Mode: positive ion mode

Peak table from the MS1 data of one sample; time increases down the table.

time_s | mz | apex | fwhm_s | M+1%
217 | 691.083 | 5.1e0 | 4 | -
218 | 158.007 | 9.1e0 | 4 | -
219 | 155.005 | 3.1e1 | 6 | -
219 | 169.978 | 5.1e0 | 4 | -
220 | 155.008 | 3.7e1 | 10 | -
221 | 479.111 | 9.1e0 | 3 | -
221 | 147.049 | 3.6e1 | 3 | -
222 | 110.019 | 1.1e1 | 5 | -
222 | 774.243 | 9.1e0 | 4 | -
222 | 111.521 | 5.1e0 | 4 | -
223 | 128.958 | 3.2e1 | 6 | -
223 | 243.059 | 1.3e1 | 2 | -
224 | 142.972 | 1.3e1 | 5 | -
224 | 111.023 | 3.1e1 | 5 | -
225 | 100.513 | 9.1e0 | 4 | -
225 | 169.993 | 6.8e0 | 5 | -
226 | 667.862 | 1.8e1 | 3 | -
226 | 149.951 | 6.1e0 | 4 | -
227 | 186.964 | 2.4e1 | 6 | -
227 | 201.021 | 1.8e1 | 5 | -
227 | 115.971 | 1.2e1 | 11 | -
227 | 129.953 | 5.1e0 | 3 | -
227 | 406.173 | 4.3e1 | 3 | -
228 | 597.175 | 3.4e1 | 5 | 32
228 | 607.605 | 3.4e1 | 2 | 97
228 | 102.096 | 2.8e1 | 15 | -
229 | 406.178 | 4.5e1 | 4 | -
229 | 207.068 | 2.8e1 | 5 | -
229 | 682.103 | 1.0e1 | 4 | -
230 | 436.176 | 7.1e0 | 3 | -
230 | 341.153 | 5.1e0 | 4 | -
230 | 139.998 | 8.6e0 | 3 | -
231 | 201.017 | 1.5e1 | 4 | -
231 | 112.020 | 1.0e1 | 5 | -
231 | 114.978 | 5.3e0 | 3 | -
231 | 608.617 | 1.7e1 | 5 | -
232 | 1146.337 | 2.5e1 | 3 | -
232 | 619.088 | 2.3e1 | 3 | -
232 | 605.138 | 1.4e1 | 4 | -
232 | 111.988 | 9.1e0 | 6 | -
233 | 1693.448 | 1.0e1 | 2 | -
234 | 128.955 | 2.3e1 | 6 | -
235 | 201.012 | 1.4e1 | 7 | -
235 | 185.990 | 1.0e1 | 4 | -
235 | 639.141 | 6.2e0 | 3 | -
235 | 709.118 | 6.1e0 | 4 | -
235 | 1223.331 | 2.2e1 | 3 | -
236 | 634.151 | 1.9e1 | 3 | -
236 | 611.779 | 1.5e1 | 3 | -
236 | 969.664 | 1.0e1 | 3 | -
236 | 107.082 | 6.1e0 | 4 | -
237 | 111.991 | 1.1e1 | 3 | -
238 | 111.023 | 2.2e1 | 14 | -
238 | 158.003 | 8.1e0 | 4 | -
239 | 128.958 | 2.8e1 | 7 | -
239 | 436.980 | 1.2e1 | 4 | -
239 | 182.986 | 1.0e1 | 4 | -
239 | 175.149 | 2.6e1 | 5 | -
240 | 432.015 | 4.3e1 | 3 | -
240 | 102.095 | 2.9e1 | 3 | -
240 | 155.008 | 2.8e1 | 5 | -
240 | 356.080 | 2.7e1 | 3 | -
240 | 479.973 | 1.5e1 | 4 | -
240 | 430.019 | 5.1e0 | 3 | -
240 | 726.028 | 4.5e1 | 3 | -
240 | 435.987 | 4.3e1 | 3 | -
240 | 635.301 | 1.3e1 | 3 | -
241 | 111.987 | 1.4e1 | 6 | -
241 | 180.517 | 5.1e0 | 3 | -
242 | 227.172 | 1.2e1 | 4 | -
242 | 158.006 | 1.0e1 | 4 | -
243 | 127.081 | 2.4e1 | 2 | -
243 | 100.516 | 5.1e0 | 5 | -
243 | 158.966 | 4.4e1 | 5 | -
243 | 110.022 | 8.0e0 | 7 | -
243 | 117.942 | 4.9e0 | 4 | -
244 | 595.173 | 4.6e1 | 4 | -
244 | 143.965 | 8.5e0 | 4 | -
244 | 112.962 | 7.1e0 | 6 | -
245 | 503.203 | 2.9e1 | 4 | -
245 | 431.279 | 1.1e1 | 5 | -
246 | 581.151 | 1.4e1 | 4 | -
246 | 114.979 | 7.7e0 | 5 | -
247 | 155.008 | 2.7e1 | 8 | -
247 | 130.971 | 2.3e1 | 6 | -
247 | 201.015 | 1.4e1 | 7 | -
247 | 158.967 | 4.1e1 | 4 | -
247 | 401.168 | 2.3e1 | 3 | -
247 | 158.013 | 1.2e1 | 4 | -
248 | 128.958 | 2.9e1 | 8 | -
248 | 151.048 | 2.7e1 | 4 | -
248 | 169.056 | 1.5e1 | 2 | -
248 | 185.992 | 1.1e1 | 3 | -
248 | 115.971 | 1.0e1 | 4 | -
248 | 181.051 | 9.1e0 | 3 | -
248 | 107.072 | 6.1e0 | 8 | -
249 | 177.119 | 9.1e0 | 6 | -
249 | 310.046 | 2.8e1 | 2 | -
249 | 445.126 | 2.1e1 | 3 | -
250 | 664.082 | 4.6e1 | 3 | -
250 | 592.126 | 4.5e1 | 4 | -
250 | 620.085 | 2.0e1 | 3 | -
250 | 594.128 | 1.2e1 | 3 | -
250 | 957.166 | 1.0e1 | 4 | -
251 | 337.066 | 3.2e1 | 6 | -
251 | 591.103 | 6.1e0 | 4 | -
251 | 181.056 | 3.7e1 | 3 | -
251 | 102.091 | 2.2e1 | 7 | -
251 | 100.512 | 1.2e1 | 4 | -
251 | 149.951 | 5.7e0 | 7 | -
251 | 142.961 | 5.1e0 | 5 | -
252 | 111.989 | 1.2e1 | 6 | -
252 | 115.968 | 9.3e0 | 8 | -
252 | 110.025 | 7.1e0 | 5 | -
252 | 102.133 | 5.1e0 | 4 | -
253 | 130.971 | 3.3e1 | 8 | -
253 | 110.020 | 1.4e1 | 7 | -
253 | 145.933 | 6.1e0 | 6 | -
253 | 757.234 | 3.2e1 | 3 | -
254 | 493.153 | 1.4e1 | 3 | -
254 | 158.008 | 1.0e1 | 5 | -
254 | 634.234 | 2.8e1 | 5 | -
254 | 182.988 | 1.9e1 | 6 | -
254 | 201.012 | 1.3e1 | 5 | -
255 | 237.196 | 4.0e1 | 5 | -
255 | 112.020 | 1.1e1 | 5 | -
256 | 533.168 | 8.1e0 | 3 | -
256 | 143.963 | 5.6e0 | 4 | -
257 | 1247.309 | 1.3e1 | 3 | -
257 | 1838.425 | 3.6e1 | 2 | -
257 | 1212.314 | 1.9e1 | 3 | -
258 | 618.153 | 2.2e1 | 4 | -
258 | 738.076 | 1.8e1 | 4 | -
258 | 946.167 | 1.6e1 | 3 | -
258 | 627.160 | 8.1e0 | 3 | -
258 | 552.333 | 2.1e1 | 4 | -
258 | 528.059 | 9.1e0 | 4 | -
258 | 563.200 | 6.1e0 | 5 | -
259 | 186.963 | 1.6e1 | 5 | -
259 | 666.214 | 1.5e1 | 4 | -
259 | 326.049 | 1.1e1 | 4 | -
259 | 577.168 | 2.2e1 | 5 | -
260 | 130.974 | 3.3e1 | 5 | -
261 | 112.017 | 1.1e1 | 6 | -
261 | 128.957 | 3.4e1 | 21 | -
261 | 145.940 | 8.1e0 | 3 | -
262 | 158.004 | 1.0e1 | 3 | -
262 | 130.970 | 2.8e1 | 4 | -
263 | 810.132 | 3.9e1 | 3 | -
263 | 337.072 | 4.4e1 | 4 | -
263 | 105.038 | 3.7e1 | 3 | -
264 | 665.113 | 2.0e1 | 4 | -
264 | 516.037 | 9.9e0 | 5 | -
264 | 1412.368 | 1.9e1 | 3 | -
264 | 143.110 | 1.4e1 | 3 | -
264 | 376.084 | 1.2e1 | 3 | -
265 | 1000.252 | 7.1e0 | 2 | -
265 | 676.110 | 1.0e1 | 4 | -
266 | 627.986 | 4.5e1 | 3 | -
266 | 340.063 | 2.5e1 | 3 | -
267 | 219.108 | 4.3e1 | 4 | -
267 | 169.983 | 9.1e0 | 4 | -
268 | 468.246 | 3.7e1 | 3 | -
268 | 111.025 | 3.4e1 | 11 | -
268 | 102.097 | 2.7e1 | 4 | -
268 | 112.963 | 9.1e0 | 4 | -
268 | 130.975 | 2.0e1 | 4 | -
268 | 169.988 | 1.2e1 | 6 | -
269 | 249.121 | 2.8e1 | 4 | -
269 | 155.006 | 2.7e1 | 12 | -
269 | 110.022 | 1.2e1 | 11 | -
269 | 158.006 | 1.2e1 | 5 | -
270 | 496.226 | 3.0e1 | 3 | -
270 | 737.081 | 1.9e1 | 4 | -
270 | 772.198 | 1.6e1 | 4 | -
271 | 374.241 | 2.1e1 | 2 | -
271 | 515.238 | 1.8e1 | 3 | -
271 | 112.970 | 7.1e0 | 4 | -
271 | 112.020 | 1.5e1 | 12 | -
271 | 668.147 | 1.0e1 | 3 | -
272 | 182.989 | 2.0e1 | 4 | -
273 | 185.991 | 2.0e1 | 10 | -
274 | 609.192 | 3.9e1 | 5 | -
274 | 496.230 | 2.8e1 | 3 | -
274 | 111.988 | 1.5e1 | 12 | -
276 | 788.235 | 2.8e1 | 4 | -
277 | 142.976 | 9.8e0 | 5 | -
277 | 143.957 | 8.1e0 | 4 | -
277 | 172.001 | 1.3e1 | 3 | -
278 | 107.074 | 1.5e1 | 4 | -
278 | 149.958 | 6.2e0 | 10 | -
279 | 543.202 | 3.0e1 | 5 | -
279 | 186.966 | 2.0e1 | 4 | -
279 | 500.300 | 7.1e0 | 3 | -
280 | 505.220 | 3.0e1 | 4 | -
280 | 683.149 | 1.0e1 | 4 | -
280 | 591.121 | 8.1e0 | 4 | -
281 | 165.062 | 3.5e1 | 4 | -
281 | 360.162 | 2.6e1 | 4 | -
281 | 596.168 | 1.9e1 | 8 | -
281 | 114.967 | 8.1e0 | 4 | -
282 | 541.277 | 1.2e1 | 3 | -
282 | 561.184 | 7.1e0 | 4 | -
283 | 201.016 | 1.9e1 | 6 | -
283 | 185.988 | 1.6e1 | 6 | -
284 | 128.957 | 3.5e1 | 9 | -
284 | 340.094 | 1.2e1 | 5 | -
285 | 577.165 | 3.3e1 | 13 | -
285 | 169.983 | 1.4e1 | 5 | -
286 | 110.023 | 1.3e1 | 16 | -
286 | 735.904 | 9.5e0 | 4 | -
286 | 114.981 | 5.6e0 | 5 | -
286 | 155.007 | 3.1e1 | 18 | -
286 | 669.165 | 8.1e0 | 4 | -
287 | 565.176 | 7.1e0 | 4 | -
287 | 130.974 | 3.2e1 | 19 | -
287 | 112.021 | 1.6e1 | 5 | -
287 | 158.005 | 1.1e1 | 7 | -
287 | 100.514 | 7.1e0 | 5 | -
288 | 201.015 | 2.2e1 | 7 | -
288 | 182.989 | 2.1e1 | 6 | -
288 | 114.977 | 9.3e0 | 5 | -
289 | 401.284 | 6.1e0 | 3 | -
290 | 463.140 | 1.5e1 | 4 | -
290 | 804.808 | 1.8e1 | 3 | -
291 | 855.157 | 2.9e1 | 4 | -
291 | 1566.354 | 2.7e1 | 3 | -
291 | 414.579 | 7.1e0 | 4 | -
292 | 398.074 | 2.1e1 | 3 | -
292 | 648.099 | 1.8e1 | 5 | -
292 | 812.698 | 1.7e1 | 3 | -
292 | 1624.380 | 1.5e1 | 4 | 107
292 | 784.671 | 8.2e0 | 4 | -
292 | 115.974 | 8.1e0 | 4 | -
292 | 1595.363 | 4.1e1 | 4 | -
292 | 413.077 | 3.3e1 | 5 | -
292 | 787.189 | 1.1e1 | 6 | -
292 | 1567.384 | 9.1e0 | 4 | -
293 | 797.673 | 4.2e1 | 4 | -
294 | 578.179 | 8.1e0 | 3 | -
294 | 578.065 | 1.5e1 | 4 | -
295 | 509.137 | 3.4e1 | 4 | -
295 | 110.019 | 1.3e1 | 4 | -
295 | 851.275 | 2.5e1 | 2 | -
295 | 158.008 | 1.0e1 | 4 | -
296 | 142.981 | 7.1e0 | 4 | -
296 | 225.081 | 4.5e1 | 4 | -
296 | 175.154 | 2.8e1 | 4 | -
296 | 111.988 | 1.1e1 | 6 | -
296 | 112.969 | 9.1e0 | 7 | -
297 | 595.183 | 3.9e1 | 10 | -
297 | 175.159 | 2.0e1 | 3 | -
297 | 201.013 | 1.9e1 | 6 | -
297 | 100.515 | 1.2e1 | 5 | -
297 | 631.141 | 7.1e0 | 3 | -
299 | 672.203 | 2.3e1 | 4 | -
299 | 578.182 | 1.7e1 | 5 | -
300 | 110.024 | 1.0e1 | 5 | -
300 | 107.074 | 7.1e0 | 4 | -
301 | 185.987 | 1.5e1 | 6 | -
301 | 158.010 | 8.5e0 | 3 | -
301 | 137.994 | 4.9e0 | 4 | -
301 | 130.972 | 3.3e1 | 18 | -
301 | 510.244 | 3.1e1 | 3 | -
302 | 642.219 | 1.7e1 | 3 | -
302 | 159.979 | 7.1e0 | 5 | -
302 | 102.096 | 3.0e1 | 25 | -
303 | 595.169 | 3.1e1 | 4 | -
303 | 237.121 | 1.8e1 | 3 | -
303 | 102.020 | 8.5e0 | 5 | -
304 | 100.510 | 1.0e1 | 11 | -
305 | 186.965 | 2.5e1 | 8 | -
305 | 347.085 | 4.6e1 | 4 | -
305 | 509.136 | 4.3e1 | 3 | -
305 | 579.170 | 3.2e1 | 3 | -
306 | 128.958 | 3.2e1 | 6 | -
306 | 115.971 | 1.2e1 | 7 | -
306 | 401.182 | 2.1e1 | 4 | -
306 | 112.019 | 1.9e1 | 14 | -
307 | 182.991 | 1.8e1 | 5 | -
307 | 352.096 | 8.1e0 | 4 | -
308 | 595.179 | 3.9e1 | 3 | -
308 | 177.062 | 1.0e1 | 4 | -
308 | 307.117 | 9.1e0 | 6 | -
308 | 191.149 | 2.8e1 | 4 | -
308 | 112.022 | 1.7e1 | 15 | -
309 | 803.232 | 1.8e1 | 3 | -
309 | 788.226 | 1.3e1 | 4 | -
311 | 656.211 | 9.1e0 | 5 | -
311 | 117.948 | 5.7e0 | 4 | -
311 | 111.988 | 1.7e1 | 8 | -
312 | 139.962 | 7.1e0 | 6 | -
312 | 503.202 | 2.6e1 | 3 | -
312 | 142.965 | 8.1e0 | 4 | -
312 | 433.247 | 6.1e0 | 4 | -
313 | 114.973 | 8.1e0 | 3 | -
313 | 110.025 | 1.3e1 | 5 | -
314 | 743.233 | 1.2e1 | 4 | -
315 | 401.172 | 2.3e1 | 5 | -
315 | 105.036 | 1.9e1 | 4 | -
315 | 858.190 | 1.8e1 | 4 | -
316 | 186.964 | 2.6e1 | 7 | -
316 | 538.268 | 7.1e0 | 4 | -
316 | 842.170 | 7.1e0 | 3 | -
317 | 112.966 | 9.5e0 | 5 | -
317 | 177.058 | 7.1e0 | 6 | -
317 | 633.093 | 2.3e1 | 4 | -
317 | 898.155 | 1.1e1 | 5 | -
318 | 201.013 | 2.2e1 | 5 | -
318 | 525.133 | 3.9e1 | 5 | -
318 | 469.053 | 1.7e1 | 4 | -
319 | 111.992 | 1.4e1 | 6 | -
319 | 100.511 | 1.7e1 | 6 | -
319 | 110.020 | 1.0e1 | 3 | -
320 | 747.278 | 7.1e0 | 4 | -
321 | 799.175 | 3.2e1 | 4 | -
321 | 169.984 | 1.3e1 | 5 | -
322 | 110.024 | 1.5e1 | 4 | -
323 | 185.993 | 1.5e1 | 3 | -
323 | 201.016 | 2.4e1 | 9 | -
323 | 115.971 | 1.5e1 | 8 | -
323 | 130.014 | 7.2e0 | 3 | -
324 | 158.006 | 1.4e1 | 6 | -
324 | 815.221 | 1.4e1 | 5 | -
324 | 107.073 | 7.1e0 | 5 | -
324 | 241.893 | 7.8e0 | 7 | -
325 | 520.231 | 1.3e1 | 5 | -
325 | 169.985 | 9.1e0 | 5 | -
325 | 112.963 | 7.7e0 | 6 | -
326 | 182.991 | 1.8e1 | 10 | -
326 | 110.024 | 1.6e1 | 3 | -
326 | 100.514 | 1.1e1 | 11 | -
327 | 114.972 | 8.1e0 | 6 | -
331 | 128.956 | 4.4e1 | 19 | -
331 | 149.961 | 7.1e0 | 15 | -
331 | 771.226 | 2.9e1 | 4 | 31
331 | 714.237 | 1.4e1 | 4 | -
331 | 139.992 | 8.1e0 | 4 | -
332 | 671.199 | 3.3e1 | 5 | -
332 | 759.206 | 1.8e1 | 4 | -
332 | 177.066 | 8.1e0 | 5 | -
332 | 127.044 | 5.1e0 | 5 | -
332 | 113.019 | 5.1e0 | 7 | -
333 | 761.242 | 1.6e1 | 5 | -
333 | 557.175 | 3.0e1 | 5 | -
334 | 592.223 | 2.1e1 | 4 | -
334 | 142.966 | 1.0e1 | 7 | -
334 | 145.936 | 9.1e0 | 5 | -
334 | 435.269 | 8.6e0 | 4 | -
335 | 186.965 | 2.9e1 | 8 | -
335 | 433.252 | 2.6e1 | 4 | -
337 | 130.972 | 3.9e1 | 19 | -
337 | 102.096 | 2.9e1 | 15 | -
339 | 600.325 | 2.0e1 | 4 | -
339 | 177.061 | 9.1e0 | 4 | -
339 | 171.993 | 9.1e0 | 6 | -
339 | 140.994 | 6.1e0 | 5 | -
339 | 652.205 | 5.1e0 | 3 | -
339 | 111.989 | 2.1e1 | 3 | -
339 | 169.983 | 1.4e1 | 6 | -
340 | 102.097 | 3.5e1 | 11 | -
340 | 859.226 | 1.1e1 | 5 | -
342 | 741.220 | 1.9e1 | 5 | 48
343 | 579.141 | 2.6e1 | 3 | -
344 | 201.014 | 2.3e1 | 17 | -
345 | 110.020 | 1.4e1 | 7 | -
345 | 107.074 | 5.8e0 | 7 | -
346 | 331.092 | 3.9e1 | 4 | -
346 | 213.153 | 2.9e1 | 3 | -
346 | 111.525 | 6.0e0 | 5 | -
346 | 145.933 | 8.7e0 | 9 | -
346 | 113.017 | 7.1e0 | 4 | -
347 | 111.992 | 1.2e1 | 4 | -
347 | 580.152 | 1.9e1 | 3 | -
348 | 182.991 | 2.9e1 | 5 | -
348 | 271.202 | 2.2e1 | 3 | -
348 | 613.314 | 1.6e1 | 3 | -
348 | 137.988 | 6.1e0 | 3 | -
348 | 155.004 | 2.8e1 | 4 | -
349 | 719.245 | 1.4e1 | 3 | -
349 | 143.973 | 8.1e0 | 8 | -
350 | 130.971 | 3.4e1 | 7 | -
350 | 111.988 | 2.0e1 | 4 | -
350 | 130.974 | 3.3e1 | 5 | -
351 | 112.020 | 2.5e1 | 12 | -
351 | 169.982 | 1.3e1 | 5 | -
352 | 115.971 | 1.3e1 | 4 | -
353 | 139.042 | 3.4e1 | 4 | -
353 | 185.996 | 1.8e1 | 4 | -
353 | 107.075 | 1.0e1 | 5 | -
354 | 237.968 | 4.3e1 | 4 | -
354 | 121.032 | 1.9e1 | 5 | -
354 | 236.171 | 1.0e1 | 3 | -
355 | 689.226 | 1.8e1 | 5 | -
356 | 111.525 | 8.8e0 | 7 | -
356 | 126.970 | 5.1e0 | 7 | -
356 | 111.987 | 1.9e1 | 6 | -
357 | 1461.450 | 1.0e1 | 5 | -
357 | 717.215 | 8.8e0 | 4 | -
357 | 139.966 | 6.6e0 | 5 | -
